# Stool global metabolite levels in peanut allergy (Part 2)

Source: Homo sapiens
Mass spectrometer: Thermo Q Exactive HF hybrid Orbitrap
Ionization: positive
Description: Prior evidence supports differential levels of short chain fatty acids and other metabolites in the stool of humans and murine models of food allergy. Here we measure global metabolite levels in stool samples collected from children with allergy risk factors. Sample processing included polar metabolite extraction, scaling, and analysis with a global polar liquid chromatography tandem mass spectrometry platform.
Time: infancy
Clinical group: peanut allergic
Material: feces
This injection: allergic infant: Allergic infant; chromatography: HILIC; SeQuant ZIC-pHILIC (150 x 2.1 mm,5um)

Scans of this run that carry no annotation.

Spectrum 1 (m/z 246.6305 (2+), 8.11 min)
70.0660, int 100
110.0717, int 34
141.1023, int 34
156.0770, int 51
169.0972, int 12
211.1133, int 35
227.1144, int 9
300.3291, int 11
324.1667, int 32
421.2183, int 8

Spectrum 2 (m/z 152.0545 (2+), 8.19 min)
56.0504, int 78
63.0073, int 53
73.0656, int 10
89.0230, int 8
102.0555, int 20
104.0531, int 8
106.0491, int 100
134.0603, int 13
135.0275, int 64
152.0553, int 33

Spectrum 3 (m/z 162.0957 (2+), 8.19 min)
56.0504, int 40
74.0245, int 16
74.0609, int 41
84.0451, int 11
102.0555, int 100
116.0710, int 3
120.0659, int 28
126.0556, int 2
144.0657, int 6

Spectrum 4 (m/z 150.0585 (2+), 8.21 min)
56.0504, int 69
61.0115, int 48
74.0245, int 5
74.0608, int 4
87.0270, int 8
102.0555, int 23
104.0534, int 100
133.0320, int 70
150.0585, int 22

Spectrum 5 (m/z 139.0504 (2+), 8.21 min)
66.0347, int 5
68.0503, int 3
74.0875, int 2
92.1109, int 13
93.0453, int 32
95.0610, int 12
97.0400, int 2
121.0400, int 53
139.0503, int 100

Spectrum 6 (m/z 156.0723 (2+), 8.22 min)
60.0575, int 80
63.0182, int 49
77.0281, int 5
78.0681, int 5
91.0403, int 7
107.0658, int 22
109.0638, int 100
138.0487, int 66
156.0724, int 25

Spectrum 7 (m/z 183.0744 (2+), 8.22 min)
72.1397, int 3
78.5427, int 3
78.5939, int 3
96.2252, int 3
98.9848, int 9
102.0635, int 7
107.8814, int 3
112.0371, int 13
153.0387, int 4
183.0741, int 100

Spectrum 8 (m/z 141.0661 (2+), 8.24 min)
81.0455, int 47
95.0610, int 23
123.0556, int 100
141.0663, int 26

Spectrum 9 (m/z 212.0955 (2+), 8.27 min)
58.0661, int 5
59.0500, int 1
70.0660, int 1
72.0816, int 4
88.0764, int 1
90.0921, int 3
123.0115, int 3
168.0688, int 1
212.0954, int 100

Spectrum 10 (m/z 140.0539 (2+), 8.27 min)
66.0348, int 2
67.0382, int 2
74.0973, int 7
84.9805, int 1
93.0452, int 4
94.0486, int 25
96.0581, int 2
96.0647, int 9
122.0437, int 48
140.0543, int 100

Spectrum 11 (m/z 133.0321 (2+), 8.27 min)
58.9959, int 9
61.0115, int 56
85.0116, int 7
85.0291, int 14
86.0970, int 6
87.0270, int 100
87.1004, int 32
105.0010, int 7
105.0376, int 6
133.0320, int 70

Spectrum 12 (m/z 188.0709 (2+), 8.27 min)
91.0549, int 12
114.0666, int 19
115.0546, int 11
118.0655, int 44
142.0654, int 5
143.0731, int 14
144.0809, int 19
146.0602, int 100
170.0602, int 6
188.0709, int 70

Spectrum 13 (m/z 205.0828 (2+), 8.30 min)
60.0453, int 4
91.0548, int 3
115.0547, int 5
118.0655, int 22
132.0810, int 4
143.0732, int 6
144.0810, int 6
146.0602, int 25
159.0920, int 5
188.0709, int 100

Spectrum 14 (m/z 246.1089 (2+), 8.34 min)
57.0344, int 3
85.0291, int 2
114.0667, int 100
118.0656, int 5
133.0500, int 3
146.0607, int 2
188.0709, int 22
205.0974, int 4
246.1090, int 30

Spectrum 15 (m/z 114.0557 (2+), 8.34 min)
68.0504, int 67
69.0708, int 6
75.2720, int 2
79.0551, int 9
86.0608, int 2
86.0718, int 4
96.0815, int 5
97.0654, int 2
107.8698, int 2
114.0554, int 100

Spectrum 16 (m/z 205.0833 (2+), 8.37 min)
91.0549, int 4
115.0547, int 5
118.0655, int 24
132.0811, int 5
142.0652, int 3
143.0732, int 6
144.0809, int 6
146.0601, int 26
159.0915, int 5
188.0708, int 100

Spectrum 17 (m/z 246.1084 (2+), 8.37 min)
57.0343, int 2
114.0666, int 100
118.0656, int 3
133.0496, int 3
188.0707, int 12
205.0979, int 2
246.1091, int 28

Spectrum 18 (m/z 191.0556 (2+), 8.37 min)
56.0504, int 36
74.0609, int 100
104.0534, int 40
117.0186, int 78
120.0659, int 39
133.0320, int 41
143.0340, int 78
150.0586, int 58
155.0343, int 22
173.0444, int 31

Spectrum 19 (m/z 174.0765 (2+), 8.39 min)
68.0503, int 38
69.0344, int 7
85.0655, int 3
86.0603, int 8
114.0554, int 100
128.0712, int 5
128.1071, int 3
132.0656, int 4
156.1024, int 9
174.0766, int 11

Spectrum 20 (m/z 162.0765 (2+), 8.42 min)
56.0504, int 41
74.0245, int 18
74.0609, int 40
84.0451, int 18
90.0557, int 11
91.0590, int 10
102.0556, int 100
120.0660, int 28
144.0659, int 14
162.0765, int 15

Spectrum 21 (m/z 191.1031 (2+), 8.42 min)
56.0504, int 28
74.0609, int 100
104.0535, int 18
117.0187, int 33
120.0659, int 44
133.0322, int 17
143.0342, int 34
150.0587, int 29
173.0923, int 16
191.1021, int 18

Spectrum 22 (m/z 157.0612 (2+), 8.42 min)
82.0533, int 19
83.0611, int 20
111.0558, int 100
157.0611, int 76

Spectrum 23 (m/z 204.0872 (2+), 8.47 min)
60.0453, int 7
84.0451, int 17
96.0450, int 22
98.0606, int 11
126.0553, int 40
138.0551, int 100
144.0657, int 38
168.0657, int 26
186.0766, int 16
204.0873, int 10

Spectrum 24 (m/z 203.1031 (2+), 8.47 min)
60.0453, int 31
70.0659, int 39
84.0815, int 13
116.0710, int 100
140.1072, int 13
185.0923, int 10
203.1027, int 44

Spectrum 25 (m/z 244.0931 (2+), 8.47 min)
69.0456, int 2
70.0660, int 3
84.0451, int 4
95.0245, int 7
97.0291, int 4
112.0510, int 100
130.0501, int 6
226.0704, int 7
226.1185, int 4
227.1029, int 4

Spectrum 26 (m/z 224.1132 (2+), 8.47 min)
60.0453, int 27
111.0445, int 15
129.0548, int 13
146.0810, int 13
164.0920, int 17
182.1020, int 19
183.0744, int 19
188.0922, int 25
206.1026, int 100
224.1130, int 50

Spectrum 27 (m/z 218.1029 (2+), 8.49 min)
70.0660, int 24
74.0608, int 12
84.0452, int 16
116.0710, int 22
117.0746, int 20
126.0917, int 18
154.0864, int 100
172.0969, int 88
200.0920, int 28
218.1020, int 82

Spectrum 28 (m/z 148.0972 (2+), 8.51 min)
56.0504, int 4
67.0550, int 9
74.0244, int 19
84.0815, int 83
85.0292, int 100
102.0555, int 41
102.0919, int 22
130.0866, int 21
131.0337, int 14
148.0970, int 16

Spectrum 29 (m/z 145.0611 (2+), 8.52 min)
56.0504, int 20
62.9299, int 4
99.0559, int 100
100.0398, int 3
101.0713, int 3
121.9666, int 10
128.0342, int 3
145.0609, int 97

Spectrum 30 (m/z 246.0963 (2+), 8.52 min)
57.0344, int 2
114.0667, int 100
133.0497, int 3
188.0705, int 3
246.0958, int 17

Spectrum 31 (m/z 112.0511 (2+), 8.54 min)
67.0298, int 1
68.0139, int 1
69.0456, int 5
94.0407, int 3
95.0246, int 19
95.0610, int 2
112.0510, int 100

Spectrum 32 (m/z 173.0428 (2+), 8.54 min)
59.0614, int 12
85.0403, int 42
86.0971, int 55
101.0714, int 15
130.0504, int 18
130.0609, int 5
131.0454, int 53
131.8002, int 4
132.1018, int 22
173.0424, int 100

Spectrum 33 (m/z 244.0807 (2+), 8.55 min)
69.0456, int 2
84.0452, int 3
95.0246, int 6
97.0292, int 2
112.0510, int 100
130.0502, int 4
226.0704, int 5
226.1190, int 2
227.1024, int 2
244.0793, int 15

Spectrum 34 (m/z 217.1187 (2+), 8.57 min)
56.0504, int 7
70.0660, int 37
74.0609, int 35
116.0710, int 100
199.1081, int 11
217.1187, int 53

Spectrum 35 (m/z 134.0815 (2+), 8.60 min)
56.0504, int 70
74.0244, int 14
74.0609, int 17
78.4179, int 3
84.0452, int 6
85.7509, int 3
88.0764, int 100
96.2112, int 3
102.0554, int 33
134.0808, int 15

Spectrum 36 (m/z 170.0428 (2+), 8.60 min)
77.8973, int 7
77.9327, int 8
78.0165, int 8
85.1056, int 8
124.0371, int 10
135.0636, int 10
152.0316, int 11
153.0166, int 8
153.0741, int 35
170.0433, int 100

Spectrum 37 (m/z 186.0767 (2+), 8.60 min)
69.0343, int 7
96.0451, int 20
97.0290, int 6
98.0607, int 13
126.0553, int 27
138.0551, int 100
144.0658, int 45
145.0608, int 22
168.0658, int 23
186.0762, int 29

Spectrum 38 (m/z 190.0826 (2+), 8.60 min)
59.0612, int 16
84.0454, int 3
85.0403, int 33
88.0400, int 10
101.0715, int 48
130.0501, int 24
131.0453, int 100
145.0610, int 10
147.0764, int 17
173.0558, int 21

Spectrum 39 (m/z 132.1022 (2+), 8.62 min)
56.0504, int 12
59.0501, int 4
69.0707, int 10
86.0609, int 3
86.0972, int 100
87.0447, int 18
114.0918, int 7
132.1021, int 24

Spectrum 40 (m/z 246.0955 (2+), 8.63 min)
57.0344, int 3
112.0510, int 3
114.0666, int 100
133.0499, int 3
246.0924, int 67

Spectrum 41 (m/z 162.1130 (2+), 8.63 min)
56.0504, int 6
58.0660, int 15
59.0739, int 6
74.0607, int 8
84.0451, int 4
102.0556, int 14
116.0708, int 5
120.0660, int 4
144.0657, int 4
162.1126, int 100

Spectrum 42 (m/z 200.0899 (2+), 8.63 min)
77.5334, int 2
77.6361, int 1
84.8300, int 1
84.8538, int 1
88.8209, int 1
96.2140, int 1
107.8715, int 1
154.0857, int 3
155.0679, int 14
200.0888, int 100

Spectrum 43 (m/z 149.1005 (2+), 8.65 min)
68.0585, int 14
74.0245, int 28
75.0278, int 13
84.0815, int 21
85.0848, int 100
86.0324, int 16
103.0953, int 17
114.0635, int 8
131.0903, int 32
149.1005, int 26

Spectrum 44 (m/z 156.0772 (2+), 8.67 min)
56.0503, int 3
60.0574, int 7
63.0182, int 5
81.0454, int 3
83.0611, int 7
93.0452, int 5
109.0637, int 9
110.0717, int 100
138.0484, int 7
156.0770, int 27

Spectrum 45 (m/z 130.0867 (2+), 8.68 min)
56.0505, int 3
67.0551, int 16
74.0246, int 10
84.0451, int 5
84.0815, int 100
95.0500, int 3
130.0867, int 13

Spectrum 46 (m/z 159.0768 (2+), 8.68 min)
68.0503, int 10
72.0816, int 18
81.0455, int 18
82.0533, int 20
83.0612, int 5
95.0610, int 29
111.0558, int 60
123.0556, int 51
141.0659, int 100
159.0766, int 14

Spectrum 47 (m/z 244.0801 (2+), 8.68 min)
95.0246, int 6
112.0510, int 100
226.0695, int 5
226.1189, int 3
227.1025, int 3
244.0794, int 33

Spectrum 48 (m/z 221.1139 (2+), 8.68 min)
56.0504, int 35
74.0609, int 100
86.0608, int 9
88.0222, int 8
120.0659, int 34
130.0656, int 7
159.0765, int 10
175.0873, int 17
203.1028, int 32
221.1143, int 18

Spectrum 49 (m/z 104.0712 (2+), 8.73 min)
58.0660, int 100
86.0607, int 4
104.0712, int 27

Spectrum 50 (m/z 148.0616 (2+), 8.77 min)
56.0504, int 3
67.0551, int 13
69.0581, int 2
74.0245, int 34
84.0815, int 100
85.0653, int 2
95.0495, int 4
102.0919, int 18
113.0601, int 7
130.0865, int 25

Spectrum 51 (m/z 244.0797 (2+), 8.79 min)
70.0659, int 2
84.0450, int 2
95.0247, int 3
112.0510, int 55
124.0370, int 2
143.0316, int 2
226.0690, int 12
226.1190, int 4
227.1024, int 4
244.0794, int 100

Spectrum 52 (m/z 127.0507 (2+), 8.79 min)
81.0455, int 100
127.0504, int 27

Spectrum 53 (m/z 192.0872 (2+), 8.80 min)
56.0504, int 19
74.0245, int 9
74.0609, int 26
84.0452, int 4
102.0555, int 100
120.0657, int 7
192.0867, int 6

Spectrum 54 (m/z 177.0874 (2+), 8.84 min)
70.0659, int 60
71.0499, int 100
88.0764, int 10
98.0606, int 2
114.0553, int 12
117.0551, int 9
131.0816, int 43
134.0818, int 16
160.0606, int 22
177.0870, int 12

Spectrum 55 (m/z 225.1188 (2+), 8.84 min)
58.9958, int 8
85.0290, int 23
86.9906, int 7
105.0007, int 8
107.0858, int 8
128.0319, int 16
155.6044, int 100
207.1059, int 11
284.1858, int 8
328.2139, int 7

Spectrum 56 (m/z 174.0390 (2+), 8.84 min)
82.0659, int 7
100.0760, int 12
110.0603, int 3
110.0968, int 7
114.0556, int 3
128.0708, int 66
128.1075, int 4
156.0658, int 6
156.1022, int 12
174.0389, int 100

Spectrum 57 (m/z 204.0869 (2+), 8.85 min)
84.0451, int 31
96.0450, int 16
97.0290, int 4
98.0606, int 7
126.0553, int 66
138.0551, int 100
144.0657, int 26
168.0657, int 27
186.0764, int 17
204.0871, int 13

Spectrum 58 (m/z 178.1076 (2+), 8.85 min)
56.0504, int 77
59.0500, int 5
74.0244, int 16
74.0609, int 21
84.0451, int 7
102.0555, int 71
132.1022, int 100
178.1076, int 61

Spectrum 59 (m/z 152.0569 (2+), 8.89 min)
55.0299, int 1
73.0656, int 1
82.0407, int 1
107.0356, int 1
109.0516, int 1
110.0353, int 10
128.0457, int 3
134.0463, int 1
135.0303, int 11
152.0569, int 100

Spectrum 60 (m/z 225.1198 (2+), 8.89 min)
58.9959, int 11
85.0290, int 18
86.9908, int 9
105.0012, int 8
107.0861, int 10
128.0319, int 18
155.6045, int 100
207.1055, int 10
225.1179, int 7
284.1855, int 13

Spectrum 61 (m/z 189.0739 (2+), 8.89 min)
67.0550, int 13
70.0659, int 13
74.0244, int 25
84.0815, int 66
102.0919, int 19
113.0355, int 5
114.0915, int 9
130.0865, int 41
148.0969, int 100
189.0729, int 81

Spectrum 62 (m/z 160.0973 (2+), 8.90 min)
58.0659, int 4
70.0660, int 16
71.0499, int 5
87.0448, int 6
88.0763, int 6
96.0814, int 7
114.0916, int 15
142.0697, int 4
142.0864, int 16
160.0970, int 100

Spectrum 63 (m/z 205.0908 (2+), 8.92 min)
84.0451, int 22
85.0486, int 20
126.0551, int 23
127.0589, int 59
139.0587, int 100
145.0695, int 23
146.0607, int 18
169.0695, int 31
187.0803, int 20
188.0708, int 76

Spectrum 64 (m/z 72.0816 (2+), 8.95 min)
53.0395, int 4
55.0551, int 100
56.0504, int 6
57.0582, int 28
72.0816, int 90

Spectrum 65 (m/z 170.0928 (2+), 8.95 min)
56.0503, int 4
68.0503, int 3
81.0456, int 4
83.0611, int 17
96.0689, int 8
97.0768, int 5
109.0766, int 14
124.0873, int 100
170.0927, int 62

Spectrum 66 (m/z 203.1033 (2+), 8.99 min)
60.0453, int 28
70.0660, int 41
84.0816, int 9
114.0919, int 10
116.0710, int 100
143.1182, int 13
157.0975, int 4
185.0921, int 10
203.1030, int 45

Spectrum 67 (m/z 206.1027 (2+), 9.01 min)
56.0504, int 15
84.0451, int 36
96.0814, int 34
132.0446, int 22
142.0865, int 28
160.0970, int 49
170.0814, int 58
178.0501, int 20
188.0922, int 21
206.1026, int 100

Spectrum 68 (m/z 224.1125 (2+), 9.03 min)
60.0452, int 34
111.0447, int 19
129.0551, int 11
146.0815, int 11
162.0553, int 31
164.0925, int 16
182.1026, int 17
188.0922, int 55
206.1026, int 100
224.1135, int 42

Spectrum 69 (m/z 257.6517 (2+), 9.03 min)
70.0660, int 69
84.0451, int 30
86.0971, int 40
129.0662, int 7
136.5898, int 55
175.1193, int 40
197.1286, int 64
215.1385, int 18
225.1233, int 8
272.1717, int 100

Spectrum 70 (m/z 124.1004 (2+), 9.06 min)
59.0685, int 18
77.0920, int 100
124.1004, int 4

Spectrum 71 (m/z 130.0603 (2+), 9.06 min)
56.0504, int 4
84.0815, int 100

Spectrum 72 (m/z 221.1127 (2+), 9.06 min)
56.0504, int 23
74.0608, int 100
78.4529, int 2
78.5263, int 2
102.0556, int 2
120.0659, int 32
130.0507, int 6
159.0779, int 9
203.1026, int 36
221.1137, int 21

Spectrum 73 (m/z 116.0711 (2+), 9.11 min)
70.0660, int 100
116.0710, int 29

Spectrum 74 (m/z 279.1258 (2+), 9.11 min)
70.0659, int 10
71.0693, int 6
100.0763, int 5
128.0702, int 4
129.0744, int 5
149.0233, int 4
233.1213, int 6
243.1058, int 17
261.1164, int 100
279.1281, int 18

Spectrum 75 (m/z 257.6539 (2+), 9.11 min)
70.0660, int 65
84.0451, int 27
86.0970, int 35
136.5896, int 46
175.1191, int 38
197.1286, int 69
215.1388, int 16
225.1230, int 7
255.1445, int 4
272.1715, int 100

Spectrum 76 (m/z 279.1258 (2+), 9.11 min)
70.0659, int 10
71.0692, int 6
100.0763, int 5
101.0795, int 4
128.0713, int 5
129.0746, int 5
233.1212, int 7
243.1057, int 19
261.1164, int 100
279.1282, int 16

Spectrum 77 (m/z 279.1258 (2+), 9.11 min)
70.0659, int 9
71.0693, int 5
100.0764, int 5
128.0710, int 5
129.0743, int 4
149.0233, int 3
233.1222, int 6
243.1058, int 18
261.1164, int 100
279.1284, int 16

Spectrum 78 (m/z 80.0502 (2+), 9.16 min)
53.0396, int 2
80.0503, int 100

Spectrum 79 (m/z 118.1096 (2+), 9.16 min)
55.0552, int 15
72.0816, int 100

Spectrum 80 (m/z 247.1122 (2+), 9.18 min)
61.0291, int 2
73.0292, int 14
74.0325, int 6
86.0719, int 2
114.0666, int 99
115.0704, int 72
124.0872, int 3
247.1117, int 100

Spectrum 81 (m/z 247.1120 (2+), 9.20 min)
73.0292, int 15
74.0326, int 6
85.0290, int 2
114.0666, int 98
115.0705, int 72
124.0872, int 4
247.1117, int 100

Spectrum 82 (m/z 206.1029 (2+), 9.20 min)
56.0503, int 15
84.0451, int 34
96.0813, int 29
124.0760, int 9
142.0863, int 25
160.0969, int 56
162.0551, int 19
170.0814, int 68
188.0919, int 24
206.1024, int 100

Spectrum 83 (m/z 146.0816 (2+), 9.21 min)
72.0816, int 5
77.6591, int 2
77.7110, int 2
81.2036, int 2
82.0659, int 37
100.0763, int 86
128.0707, int 6
146.0813, int 100

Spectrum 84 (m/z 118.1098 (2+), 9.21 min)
55.0551, int 14
72.0816, int 100

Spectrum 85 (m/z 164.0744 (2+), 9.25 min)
61.0115, int 20
73.0114, int 4
75.0447, int 2
87.0447, int 12
100.0248, int 4
101.0063, int 3
119.0164, int 19
147.0475, int 100
164.0734, int 2

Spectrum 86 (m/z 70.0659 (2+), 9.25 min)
68.0502, int 2
70.0660, int 100

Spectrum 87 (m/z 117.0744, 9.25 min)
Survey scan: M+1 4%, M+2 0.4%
70.0660, int 29
71.0693, int 100
117.0745, int 37

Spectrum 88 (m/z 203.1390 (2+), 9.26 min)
70.0659, int 4
72.0452, int 3
100.0763, int 100
116.0709, int 7
125.1075, int 5
126.0919, int 10
143.1179, int 5
185.1280, int 10
186.1125, int 7
203.1393, int 82

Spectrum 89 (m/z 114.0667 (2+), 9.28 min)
54.1244, int 3
68.0500, int 4
69.0706, int 5
77.7738, int 3
79.0551, int 15
86.0719, int 9
96.0814, int 10
97.0654, int 3
114.0666, int 100
132.4965, int 3

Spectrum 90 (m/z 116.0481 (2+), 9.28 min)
70.0659, int 100

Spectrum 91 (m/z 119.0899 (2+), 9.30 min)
55.0551, int 5
56.0585, int 16
71.0692, int 4
72.0816, int 28
73.0849, int 100
119.0901, int 3

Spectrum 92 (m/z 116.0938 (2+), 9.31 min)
70.0660, int 100

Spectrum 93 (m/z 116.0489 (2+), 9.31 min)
70.0659, int 100

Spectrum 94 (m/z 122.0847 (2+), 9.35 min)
75.0764, int 100
122.0848, int 33

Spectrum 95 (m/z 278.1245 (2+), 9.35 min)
70.0660, int 15
100.0763, int 10
112.0761, int 4
116.0709, int 6
128.0707, int 10
214.1070, int 4
232.1179, int 6
242.1024, int 21
260.1131, int 100
278.1235, int 20

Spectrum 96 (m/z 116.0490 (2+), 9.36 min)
70.0660, int 100

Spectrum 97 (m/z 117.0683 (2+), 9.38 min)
70.0660, int 28
71.0693, int 100

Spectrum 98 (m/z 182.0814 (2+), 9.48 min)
91.0549, int 48
95.0498, int 19
107.0499, int 4
119.0495, int 23
123.0443, int 29
136.0759, int 100
147.0442, int 16
165.0549, int 74
182.0811, int 11

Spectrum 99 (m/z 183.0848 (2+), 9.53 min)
91.0549, int 13
92.0582, int 40
96.0530, int 13
120.0528, int 22
124.0479, int 25
136.0761, int 14
137.0794, int 100
148.0476, int 17
166.0582, int 82
183.0848, int 12

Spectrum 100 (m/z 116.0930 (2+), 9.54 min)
70.0660, int 100
